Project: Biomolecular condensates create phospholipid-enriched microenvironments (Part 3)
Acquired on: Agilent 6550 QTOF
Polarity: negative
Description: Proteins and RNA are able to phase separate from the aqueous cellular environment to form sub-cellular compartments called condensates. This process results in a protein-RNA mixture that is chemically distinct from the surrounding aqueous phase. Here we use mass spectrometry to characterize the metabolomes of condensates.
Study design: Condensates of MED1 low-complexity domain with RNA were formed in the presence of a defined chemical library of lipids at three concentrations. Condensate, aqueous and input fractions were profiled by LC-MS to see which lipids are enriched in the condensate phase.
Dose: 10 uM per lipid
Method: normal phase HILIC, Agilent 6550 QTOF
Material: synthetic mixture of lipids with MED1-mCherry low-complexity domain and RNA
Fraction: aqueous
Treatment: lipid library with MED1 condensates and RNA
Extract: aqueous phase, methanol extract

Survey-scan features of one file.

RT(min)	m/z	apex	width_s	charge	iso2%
0.67	292.945	1.1e5	16	-	-
0.67	389.016	5.7e4	12	-	-
0.69	232.925	5.3e5	16	-	-
0.69	172.958	2.1e5	17	-	-
0.69	335.046	1.0e5	16	-	-
0.69	379.251	9.3e4	15	-	-
0.69	310.901	8.1e4	16	-	-
0.69	118.993	5.3e4	16	-	-
0.69	138.020	4.9e4	15	-	-
0.71	283.264	3.1e5	17	-	-
0.71	233.154	1.2e5	16	-	-
0.71	351.220	8.4e4	17	-	-
0.71	239.128	8.0e4	16	-	-
0.71	88.004	5.7e4	15	-	-
0.71	123.545	5.0e4	14	-	-
0.71	194.990	4.9e4	16	-	-
0.71	138.985	4.9e4	14	-	-
0.72	248.973	1.8e6	17	1	-
0.72	391.008	8.4e5	16	1	7
0.72	194.906	1.8e5	15	-	-
0.72	227.201	8.4e4	16	-	-
0.72	170.082	8.2e4	15	-	-
0.72	473.032	4.9e4	14	-	-
0.74	158.106	6.4e4	15	-	-
0.74	188.983	4.8e4	16	-	-
0.76	291.087	2.5e7	18	1	5
0.76	94.995	9.0e4	16	-	-
0.76	187.072	7.1e4	15	-	-
0.76	241.108	5.3e4	14	-	-
0.77	290.099	5.4e4	15	-	-
0.79	145.038	3.0e6	16	-	-
0.79	123.044	4.0e5	16	-	-
0.79	605.155	3.5e5	17	1	-
0.79	145.540	2.8e5	16	-	-
0.79	351.049	1.9e5	15	-	-
0.79	369.060	1.6e5	14	1	-
0.79	247.093	1.3e5	16	-	-
0.79	273.072	1.2e5	16	-	-
0.79	284.267	6.2e4	16	-	-
0.79	72.993	4.7e4	15	-	-
0.86	98.950	1.1e6	10	-	-
0.86	100.946	3.5e5	12	-	-
0.86	323.190	2.3e5	21	1	-
0.86	321.210	1.3e5	17	-	-
0.86	421.226	9.3e4	18	-	-
0.86	337.203	8.2e4	22	-	-
0.87	265.148	1.9e6	22	1	4
0.87	293.179	8.2e5	19	1	5
0.87	279.164	5.1e5	22	1	-
0.87	309.173	2.6e5	26	1	-
0.87	591.033	1.5e5	10	-	-
0.87	391.038	9.4e4	13	-	-
0.89	299.947	5.2e6	15	-	-
0.89	300.941	4.5e6	15	1	1
0.89	557.239	1.9e6	14	1	8
0.89	585.270	7.1e5	14	1	9
0.89	617.275	5.4e5	24	1	10
0.89	571.254	4.8e5	14	1	9
0.89	631.290	3.4e5	24	1	11
0.89	601.263	2.0e5	19	1	-
0.89	615.280	1.7e5	15	-	-
0.89	613.301	9.7e4	13	-	-
0.89	645.291	8.9e4	17	-	-
0.89	629.293	6.9e4	19	-	-
0.89	260.946	5.5e4	15	-	-
0.89	314.938	5.4e4	12	-	-
0.89	713.316	5.2e4	10	-	-
0.91	603.259	5.1e5	25	1	-
0.91	659.307	5.3e4	16	-	-
0.92	280.953	1.2e6	15	1	5
0.92	598.892	1.5e5	9	-	-
0.92	294.952	1.5e5	14	-	-
0.92	728.047	9.1e4	13	-	-
0.92	643.949	8.4e4	9	-	-
0.94	615.920	2.2e6	9	1	9
0.99	199.881	7.6e4	16	-	-
1.00	298.949	2.6e7	22	-	-
1.00	531.302	5.1e4	12	-	-
1.04	435.958	8.2e5	21	1	10
1.04	367.216	7.9e4	22	-	-
1.04	421.942	7.1e4	20	-	-
1.05	353.201	1.4e5	22	-	-
1.05	157.901	8.3e4	25	-	-
1.07	339.200	6.7e5	24	1	6
1.07	168.990	1.9e5	22	-	-
1.07	397.226	7.4e4	21	-	-
1.07	601.345	4.9e4	13	-	-
1.09	489.277	7.5e4	15	-	-
1.09	573.316	5.3e4	14	-	-
1.10	325.185	1.4e6	22	1	5
1.10	297.153	5.9e5	16	1	-
1.10	655.311	1.3e5	22	1	-
1.10	212.980	7.9e4	22	-	-
1.10	683.343	6.2e4	23	-	-
1.10	637.358	5.0e4	16	-	-
1.12	311.169	1.6e6	20	1	5
1.12	335.189	3.1e5	17	1	-
1.12	363.221	2.2e5	19	1	-
1.12	627.280	1.8e5	19	1	-
1.12	391.252	1.1e5	20	-	-
